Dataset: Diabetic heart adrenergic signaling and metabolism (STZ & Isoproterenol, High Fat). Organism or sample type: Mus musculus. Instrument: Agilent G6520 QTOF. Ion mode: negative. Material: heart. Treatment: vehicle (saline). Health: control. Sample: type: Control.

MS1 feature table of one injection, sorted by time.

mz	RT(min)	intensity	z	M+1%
289.049	0.15	8.1e2	-	-
699.496	0.21	1.4e3	-	-
872.549	0.28	1.0e3	-	-
958.201	0.28	9.1e2	-	-
817.539	0.40	9.0e2	-	-
289.044	0.45	1.0e3	-	-
275.093	0.45	9.0e2	-	-
391.276	0.46	8.5e2	-	-
851.478	0.46	8.1e2	-	-
681.546	0.50	1.1e3	-	-
289.049	0.50	9.1e2	-	-
817.530	0.56	9.4e2	-	-
422.213	0.56	8.7e2	-	-
851.468	0.60	8.7e2	-	-
677.463	0.61	1.3e3	1	54
232.912	0.61	9.0e2	-	-
671.563	0.65	9.3e2	-	-
794.544	0.68	8.5e2	1	48
600.214	0.69	1.2e3	-	-
681.554	0.69	1.1e3	-	-
465.113	0.69	9.8e2	-	-
289.049	0.78	9.4e2	-	-
391.272	0.78	9.0e2	1	41
864.438	0.78	8.0e2	-	-
232.993	0.81	8.2e2	-	-
702.479	0.86	9.0e2	-	-
794.532	0.88	9.7e2	-	-
874.497	0.89	1.1e3	-	-
271.085	0.89	1.1e3	-	-
116.956	0.91	9.9e2	-	-
683.555	0.91	9.7e2	-	-
691.951	0.91	8.2e2	-	-
275.095	0.93	1.0e3	-	-
289.044	0.96	8.6e2	-	-
442.119	1.01	1.4e3	-	-
248.962	1.01	1.3e3	-	-
519.092	1.01	1.2e3	-	-
367.229	1.03	9.3e2	-	-
874.505	1.03	9.0e2	1	57
681.546	1.04	1.1e3	-	-
